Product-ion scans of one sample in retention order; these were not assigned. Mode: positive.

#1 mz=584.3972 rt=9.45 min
-----
* 158.9651 24.3
* 190.9028 20.2
* 264.2727 18.8
* 265.2498 40.4
* 282.2819 21.1
* 283.2597 48.2
* 581.2970 20.2
* 582.3784 39.0
* 582.4987 17.4
* 584.3947 100.0
-----

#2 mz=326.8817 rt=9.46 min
-----
* 90.9770 100.0
* 91.9808 5.4
* 123.0431 8.0
* 146.9121 5.7
* 158.9641 71.5
* 220.8790 6.1
* 258.1152 5.0
* 261.8994 5.4
* 267.0738 7.4
* 310.2821 5.2
-----

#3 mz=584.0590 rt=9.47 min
-----
* 195.9727 11.6
* 233.1690 9.5
* 243.9370 13.0
* 283.2621 24.3
* 346.7896 10.3
* 484.9357 8.9
* 563.4089 9.7
* 582.3560 31.1
* 582.5377 13.0
* 584.0670 100.0
-----

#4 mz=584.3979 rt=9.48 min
-----
* 80.9478 13.6
* 184.8853 9.6
* 190.9027 8.9
* 226.9411 15.7
* 345.0063 14.0
* 352.9030 11.2
* 426.9086 9.8
* 582.3661 38.2
* 582.8674 28.7
* 584.3946 100.0
-----

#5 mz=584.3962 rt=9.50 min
-----
* 80.9479 28.0
* 241.8239 9.1
* 264.8785 9.1
* 280.8582 9.1
* 299.3072 10.3
* 581.2798 13.3
* 581.3273 10.0
* 582.3739 54.3
* 582.8845 14.1
* 584.3952 100.0
-----

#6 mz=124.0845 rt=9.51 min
-----
* 83.0607 3.1
* 84.0460 0.8
* 107.0584 1.0
* 124.0874 100.0
-----

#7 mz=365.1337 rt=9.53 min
-----
* 90.9783 29.7
* 158.9619 18.4
* 215.0734 7.4
* 226.9106 6.3
* 226.9506 30.9
* 237.1155 10.8
* 300.9662 6.7
* 318.1498 6.7
* 363.2091 10.4
* 365.1373 100.0
-----

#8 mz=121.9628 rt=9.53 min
-----
* 121.0754 14.2
* 121.9670 100.0
* 122.0716 13.7
* 122.0968 13.7
-----

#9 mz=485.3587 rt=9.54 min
-----
* 80.9490 22.2
* 158.9648 10.1
* 181.9458 8.0
* 307.0692 11.0
* 316.8466 9.6
* 337.9827 7.6
* 362.8228 7.1
* 482.3166 7.6
* 483.2481 20.8
* 485.3596 100.0
-----

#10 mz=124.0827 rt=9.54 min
-----
* 83.0605 100.0
* 107.0617 34.1
-----

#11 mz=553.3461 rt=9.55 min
-----
* 158.9657 3.1
* 216.9223 4.4
* 298.3489 11.0
* 299.3521 3.4
* 485.3642 7.2
* 550.5291 3.2
* 550.5617 6.2
* 550.6290 100.0
* 551.6330 53.9
* 553.3400 7.1
-----

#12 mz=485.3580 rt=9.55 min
-----
* 80.9508 25.6
* 85.1025 7.5
* 104.9904 6.5
* 107.9703 6.1
* 119.0069 22.1
* 139.0723 6.7
* 284.8154 7.9
* 316.8420 8.7
* 367.1787 6.1
* 485.3589 100.0
-----

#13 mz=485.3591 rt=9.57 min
-----
* 90.9759 18.4
* 104.9946 15.8
* 135.0947 9.6
* 148.9375 14.1
* 150.9333 11.6
* 226.9450 9.6
* 283.1723 12.7
* 291.2103 9.6
* 483.2614 11.6
* 485.3539 100.0
-----

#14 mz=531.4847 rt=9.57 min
-----
* 85.1014 6.6
* 90.9780 18.0
* 115.9679 6.8
* 158.9655 15.1
* 216.9251 9.1
* 226.9496 28.4
* 227.9628 11.6
* 397.1864 6.2
* 529.3723 13.1
* 531.4880 100.0
-----

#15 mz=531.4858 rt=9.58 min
-----
* 90.9774 4.0
* 158.9626 3.7
* 165.0883 1.7
* 190.9018 2.3
* 192.9001 2.2
* 226.9492 29.9
* 345.1293 1.8
* 352.8060 2.9
* 529.3813 2.3
* 531.4863 100.0
-----

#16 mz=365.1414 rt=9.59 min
-----
* 90.9734 25.8
* 111.0061 27.3
* 115.0810 23.4
* 128.0338 22.7
* 158.9660 93.7
* 184.8890 42.2
* 185.8908 33.6
* 226.9514 100.0
* 297.1237 25.8
* 321.9280 28.1
-----

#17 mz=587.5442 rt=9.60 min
-----
* 80.9554 6.0
* 151.0377 6.0
* 216.9254 12.1
* 252.8745 12.0
* 315.0439 5.8
* 325.9914 5.5
* 352.8997 8.0
* 405.9541 5.3
* 584.4009 18.8
* 587.5512 100.0
-----

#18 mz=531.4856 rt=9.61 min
-----
* 90.9782 4.4
* 158.9643 6.1
* 183.9026 0.9
* 191.0179 1.9
* 226.9495 16.7
* 294.9395 1.1
* 353.1361 1.0
* 469.2842 1.1
* 487.0032 0.9
* 531.4868 100.0
-----

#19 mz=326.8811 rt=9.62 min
-----
* 83.0154 4.5
* 90.9781 100.0
* 155.0683 6.3
* 158.9638 81.2
* 190.9022 15.5
* 257.0764 4.9
* 261.8940 7.1
* 267.0573 4.7
* 279.8977 5.6
* 325.1317 4.5
-----

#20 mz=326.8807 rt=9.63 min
-----
* 77.0050 4.9
* 90.9768 100.0
* 158.9626 69.2
* 159.9672 7.7
* 169.0471 3.9
* 188.9743 4.2
* 190.8983 4.3
* 203.0446 4.0
* 217.9124 5.4
* 301.9265 4.6
-----

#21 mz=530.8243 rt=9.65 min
-----
* 87.9764 6.9
* 90.9768 32.9
* 158.9638 37.0
* 184.8871 11.6
* 203.0347 7.9
* 226.9507 100.0
* 294.2538 7.2
* 362.8929 7.2
* 362.9256 6.9
* 512.9904 7.9
-----

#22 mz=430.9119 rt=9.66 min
-----
* 85.0405 8.0
* 90.9737 32.1
* 158.9640 22.1
* 160.9700 10.5
* 186.8933 8.8
* 195.0335 9.1
* 226.9507 100.0
* 365.1000 12.7
* 428.3034 12.2
* 429.2862 40.6
-----

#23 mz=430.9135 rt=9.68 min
-----
* 90.9782 40.5
* 158.9632 30.0
* 190.9915 9.2
* 226.9507 100.0
* 362.9429 8.9
* 386.9553 10.9
* 428.3052 9.7
* 429.2847 14.4
* 429.3176 14.4
* 429.3693 15.4
-----

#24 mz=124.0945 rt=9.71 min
-----
* 83.0615 100.0
-----

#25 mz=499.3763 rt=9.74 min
-----
* 90.9767 36.3
* 133.0224 46.1
* 158.9665 30.5
* 226.9539 52.9
* 297.0773 10.8
* 330.9949 10.8
* 363.8811 11.2
* 456.8387 14.6
* 497.1513 12.2
* 499.3806 100.0
-----

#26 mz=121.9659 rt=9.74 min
-----
* 95.0613 6.5
* 121.9676 100.0
-----

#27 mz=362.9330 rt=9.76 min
-----
* 77.0058 9.5
* 90.9757 36.9
* 158.9646 35.7
* 196.0750 7.1
* 226.9502 100.0
* 228.9547 14.9
* 283.0117 9.5
* 361.1501 14.9
* 361.1917 8.6
* 361.2082 7.7
-----

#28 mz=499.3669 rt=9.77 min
-----
* 90.9784 29.0
* 133.0210 9.5
* 158.9618 39.1
* 189.0212 10.2
* 226.9524 100.0
* 296.9546 11.2
* 362.9334 15.1
* 441.2972 10.9
* 496.3272 10.2
* 499.3717 61.9
-----

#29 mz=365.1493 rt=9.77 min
-----
* 90.9763 79.1
* 107.9602 16.3
* 137.0614 15.8
* 158.9645 61.2
* 177.0869 13.3
* 184.8887 20.9
* 226.9514 100.0
* 230.9884 15.3
* 264.1225 16.3
* 337.8759 14.8
-----

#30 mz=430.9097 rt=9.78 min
-----
* 90.9755 51.6
* 158.9624 64.7
* 184.8942 23.4
* 187.1505 8.1
* 226.9504 100.0
* 320.8644 8.8
* 365.1307 9.1
* 408.3600 10.3
* 429.2763 22.8
* 429.3175 12.8
-----

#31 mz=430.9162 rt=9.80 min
-----
* 90.9772 28.3
* 158.9576 14.6
* 190.0188 8.3
* 226.9503 100.0
* 298.3555 8.1
* 428.3013 8.3
* 429.1910 9.6
* 429.2860 19.8
* 429.3207 20.0
* 429.3705 9.8
-----

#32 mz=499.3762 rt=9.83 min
-----
* 80.9461 12.2
* 87.9794 11.8
* 90.9796 16.5
* 158.9645 27.4
* 190.9091 10.3
* 226.9505 97.8
* 496.2779 11.5
* 496.8208 10.6
* 497.3378 13.4
* 499.3697 100.0
-----

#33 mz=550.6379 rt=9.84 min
-----
* 215.0415 13.1
* 216.9252 23.4
* 226.9486 20.2
* 265.2657 11.5
* 298.3490 100.0
* 299.3522 27.0
* 314.2949 13.9
* 510.9725 13.9
* 525.4133 12.7
* 547.4376 15.9
-----

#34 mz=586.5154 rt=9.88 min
-----
* 89.0661 32.1
* 216.9243 47.2
* 318.2399 25.1
* 418.9776 30.8
* 449.0576 22.6
* 496.9034 25.8
* 583.3859 74.9
* 583.9093 42.1
* 584.5496 25.8
* 586.5067 100.0
-----

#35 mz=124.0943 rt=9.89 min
-----
* 83.0598 100.0
* 84.0843 38.8
* 97.0657 41.8
* 107.0643 44.8
-----

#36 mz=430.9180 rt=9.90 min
-----
* 90.9768 46.8
* 158.9640 35.6
* 226.9495 100.0
* 399.2147 8.2
* 428.2175 8.2
* 428.3048 8.7
* 428.3306 8.7
* 429.2862 17.2
* 429.3190 27.9
* 429.3688 13.7
-----

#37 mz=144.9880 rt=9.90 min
-----
* 121.9662 100.0
* 122.9703 4.3
* 123.9633 6.2
* 131.9614 11.9
-----

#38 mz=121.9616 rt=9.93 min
-----
* 80.9399 61.5
* 96.0633 100.0
* 108.0756 100.0
* 112.1082 80.8
-----

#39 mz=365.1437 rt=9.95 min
-----
* 90.9770 39.3
* 121.0643 7.9
* 156.0866 11.2
* 158.9666 100.0
* 193.0822 8.3
* 226.9528 41.6
* 228.9590 9.2
* 237.1147 7.9
* 298.9718 10.2
* 363.2483 13.2
-----

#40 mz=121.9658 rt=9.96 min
-----
* 83.0660 15.0
* 95.0862 10.5
* 121.9659 100.0
-----

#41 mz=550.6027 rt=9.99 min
-----
* 80.9496 17.4
* 107.9686 10.3
* 148.0145 10.0
* 282.9860 11.3
* 298.3474 100.0
* 299.3536 17.4
* 345.1423 11.6
* 368.9572 12.9
* 395.7788 10.3
* 432.2096 12.3
-----

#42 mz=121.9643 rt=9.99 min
-----
* 83.0630 8.8
* 121.9659 100.0
-----

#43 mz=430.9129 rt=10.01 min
-----
* 90.9781 45.6
* 107.9655 7.1
* 158.9650 28.8
* 226.9203 6.7
* 226.9516 100.0
* 227.9550 9.7
* 236.9680 7.5
* 362.9224 10.8
* 428.3168 20.2
* 429.2978 16.8
-----

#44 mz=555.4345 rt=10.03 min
-----
* 216.9211 15.1
* 218.9216 14.6
* 226.9456 32.7
* 273.1832 13.0
* 327.2250 14.2
* 551.6230 20.0
* 552.6352 100.0
* 553.3458 16.7
* 553.8368 16.7
* 555.4303 59.1
-----

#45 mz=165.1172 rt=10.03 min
-----
* 83.0646 8.4
* 84.0467 3.5
* 123.0516 4.1
* 123.0933 3.2
* 124.0388 2.8
* 124.0868 100.0
* 125.0726 3.6
* 148.0867 6.3
* 165.1143 15.6
-----

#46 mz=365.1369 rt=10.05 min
-----
* 90.9750 19.9
* 158.9637 33.1
* 226.9493 55.0
* 227.0573 11.6
* 250.0962 7.2
* 252.8769 12.4
* 285.0731 7.2
* 295.1292 8.3
* 363.1843 12.7
* 365.1348 100.0
-----

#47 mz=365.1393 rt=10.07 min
-----
* 90.9762 19.1
* 158.9664 21.1
* 159.9685 9.4
* 160.9807 6.2
* 176.9812 7.8
* 226.9492 47.6
* 275.1360 5.9
* 305.2215 5.7
* 363.2090 6.2
* 365.1361 100.0
-----

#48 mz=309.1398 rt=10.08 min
-----
* 90.9681 66.6
* 194.0314 72.7
* 208.1712 81.8
* 226.9353 57.6
* 240.9716 63.7
* 242.0041 66.6
* 242.1986 75.8
* 258.9739 100.0
* 265.1494 63.7
* 307.1366 93.9
-----

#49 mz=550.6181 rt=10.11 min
-----
* 226.9405 12.4
* 264.2744 13.3
* 296.3328 20.8
* 298.3481 100.0
* 299.3520 28.8
* 329.0093 12.4
* 465.0182 14.6
* 466.9837 15.9
* 530.3270 14.2
* 547.3824 13.7
-----

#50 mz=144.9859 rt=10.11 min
-----
* 121.9669 100.0
* 122.9689 2.4
* 131.9608 10.2
* 144.9823 24.8
-----

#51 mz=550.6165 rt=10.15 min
-----
* 80.9476 15.7
* 158.9654 11.9
* 170.0288 13.4
* 216.9288 17.4
* 226.9536 15.4
* 243.9387 10.8
* 298.3463 100.0
* 299.3519 14.5
* 413.1995 14.8
* 542.4041 9.9
-----

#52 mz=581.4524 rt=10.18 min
-----
* 158.9572 12.7
* 195.9737 12.2
* 226.9510 16.5
* 301.2170 18.2
* 310.8937 10.4
* 325.2091 33.2
* 326.2214 13.2
* 331.9524 10.9
* 578.6575 18.7
* 581.4514 100.0
-----

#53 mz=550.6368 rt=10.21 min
-----
* 175.9571 1.3
* 296.3369 1.2
* 298.3478 8.0
* 299.3485 1.7
* 321.2419 1.1
* 345.2031 1.3
* 379.7704 1.1
* 481.2350 1.3
* 541.4473 1.1
* 550.6296 100.0
-----

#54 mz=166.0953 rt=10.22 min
-----
* 83.0581 5.2
* 84.0645 3.3
* 107.0583 4.6
* 124.0563 3.9
* 124.0873 100.0
* 125.0785 13.0
* 139.1006 4.3
* 148.0876 8.7
* 148.1125 2.8
* 166.0966 91.7
-----

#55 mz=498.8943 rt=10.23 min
-----
* 90.9774 13.7
* 156.9500 6.2
* 158.9602 10.6
* 226.9510 100.0
* 294.9333 8.0
* 343.2182 6.2
* 350.2010 8.2
* 362.9201 16.4
* 497.2395 9.1
* 497.3110 6.4
-----

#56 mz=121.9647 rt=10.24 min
-----
* 120.9526 12.3
* 121.9677 100.0
* 122.0962 36.3
* 122.1200 14.4
-----

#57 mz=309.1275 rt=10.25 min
-----
* 158.0159 5.7
* 158.9670 8.4
* 181.0908 8.2
* 194.0259 5.1
* 195.9658 5.7
* 209.0723 6.6
* 226.9499 6.8
* 249.1097 5.1
* 307.0729 5.7
* 309.1290 100.0
-----

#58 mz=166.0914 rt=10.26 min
-----
* 81.0422 8.0
* 83.0546 8.0
* 84.0462 7.7
* 122.9805 6.9
* 124.0860 100.0
* 124.8984 8.6
* 125.0788 15.5
* 125.0950 8.3
* 126.0582 7.5
* 152.0666 8.3
-----

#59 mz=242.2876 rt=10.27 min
-----
* 85.1013 100.0
* 90.9771 17.3
* 108.0880 20.9
* 161.9699 28.2
* 176.0228 18.2
* 197.0666 22.7
* 210.8842 14.5
* 217.1270 21.8
* 223.0580 20.0
* 239.9548 30.0
-----

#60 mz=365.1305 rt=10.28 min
-----
* 90.9779 24.8
* 158.9666 28.5
* 162.9926 3.7
* 221.1215 4.5
* 226.9528 26.0
* 277.1169 4.0
* 305.2141 5.7
* 307.1108 3.3
* 363.3103 6.2
* 365.1357 100.0
-----

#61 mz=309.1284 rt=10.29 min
-----
* 90.9747 4.8
* 123.0423 8.5
* 171.1062 7.7
* 172.9784 12.7
* 174.0626 5.8
* 180.0667 6.1
* 230.9833 7.7
* 307.1153 8.7
* 307.1502 5.3
* 309.1274 100.0
-----

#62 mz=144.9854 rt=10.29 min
-----
* 121.9658 100.0
* 122.9696 3.5
* 123.9662 7.5
* 131.9624 13.4
* 144.9823 40.6
-----

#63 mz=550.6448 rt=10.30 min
-----
* 88.0477 11.3
* 101.0729 10.8
* 140.0686 10.8
* 158.9661 21.6
* 296.3331 12.6
* 298.3453 100.0
* 299.3507 11.3
* 303.9769 13.0
* 309.1856 11.3
* 450.3203 15.6
-----

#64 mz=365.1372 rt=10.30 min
-----
* 90.9794 15.1
* 92.9845 5.8
* 158.9641 21.8
* 226.9499 45.0
* 228.9505 5.8
* 296.9878 5.8
* 319.0441 8.8
* 363.1912 10.3
* 363.2231 12.5
* 365.1353 100.0
-----

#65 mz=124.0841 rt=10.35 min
-----
* 83.0623 2.5
* 97.1287 0.8
* 107.0581 0.6
* 124.0870 100.0
-----

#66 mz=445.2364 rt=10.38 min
-----
* 172.0861 8.1
* 172.9924 11.0
* 213.9789 11.0
* 243.9429 9.3
* 341.2002 16.5
* 442.3333 10.4
* 443.2466 18.6
* 443.3005 15.6
* 443.3369 42.6
* 445.2403 100.0
-----

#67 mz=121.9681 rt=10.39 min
-----
* 82.0655 9.5
* 98.9486 10.6
* 121.9674 100.0
-----

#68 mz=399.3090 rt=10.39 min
-----
* 123.0419 8.2
* 139.0363 6.7
* 180.1042 5.7
* 233.0321 6.2
* 293.1482 6.2
* 308.9119 8.5
* 360.1959 6.2
* 397.2512 8.0
* 397.2997 10.6
* 399.3135 100.0
-----

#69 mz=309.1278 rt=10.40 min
-----
* 90.9775 8.9
* 107.9692 5.4
* 141.1026 3.5
* 141.1711 3.9
* 263.9648 4.6
* 268.9981 6.2
* 279.1031 6.7
* 307.1516 8.9
* 307.3083 3.5
* 309.1297 100.0
-----

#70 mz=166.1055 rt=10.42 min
-----
* 82.0250 4.9
* 83.0625 5.8
* 124.0868 100.0
* 125.0744 9.0
* 125.0955 8.6
* 148.0888 7.4
-----

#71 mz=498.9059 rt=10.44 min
-----
* 90.9777 59.3
* 129.0452 9.6
* 158.9640 62.6
* 184.8910 9.3
* 226.9499 100.0
* 231.0636 14.2
* 265.9565 13.0
* 294.9395 18.8
* 332.9854 8.3
* 352.0022 13.0
-----

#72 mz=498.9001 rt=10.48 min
-----
* 90.9762 28.3
* 158.9652 44.7
* 159.9647 7.1
* 226.9496 100.0
* 294.9390 6.9
* 310.9890 6.7
* 361.0031 8.1
* 362.9253 20.4
* 432.9955 6.5
* 434.9934 7.1
-----

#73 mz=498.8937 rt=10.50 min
-----
* 90.9786 10.1
* 91.9821 7.9
* 158.9640 36.2
* 226.9522 100.0
* 294.9377 6.9
* 298.9797 8.3
* 313.1670 8.3
* 361.0320 6.3
* 362.9261 15.4
* 496.8369 6.1
-----

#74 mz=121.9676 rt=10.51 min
-----
* 121.0748 6.7
* 121.9652 100.0
* 122.0740 33.9
* 122.0944 32.2
-----

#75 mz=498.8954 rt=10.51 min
-----
* 90.9774 25.0
* 101.0649 6.8
* 158.9673 51.1
* 226.9517 100.0
* 292.1220 6.2
* 294.9435 15.6
* 311.1588 7.1
* 362.9241 13.9
* 497.2373 7.0
* 497.3830 6.4
-----

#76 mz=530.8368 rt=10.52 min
-----
* 90.9768 39.5
* 106.9646 9.3
* 123.0896 9.8
* 158.9640 22.1
* 212.1449 9.3
* 226.9530 100.0
* 227.9549 23.2
* 256.9619 9.3
* 269.1273 9.3
* 350.8057 9.8
-----

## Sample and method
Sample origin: Homo sapiens
Mass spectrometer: impact
Preparation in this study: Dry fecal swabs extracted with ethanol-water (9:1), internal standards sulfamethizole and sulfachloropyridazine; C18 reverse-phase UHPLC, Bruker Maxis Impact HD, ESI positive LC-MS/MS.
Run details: extract: ethanol-water (9:1); clinical group: healthy; time: day 24; method: C18 reverse phase, ESI positive, Maxis Impact HD; material: feces
Project: Malawi Legume Study
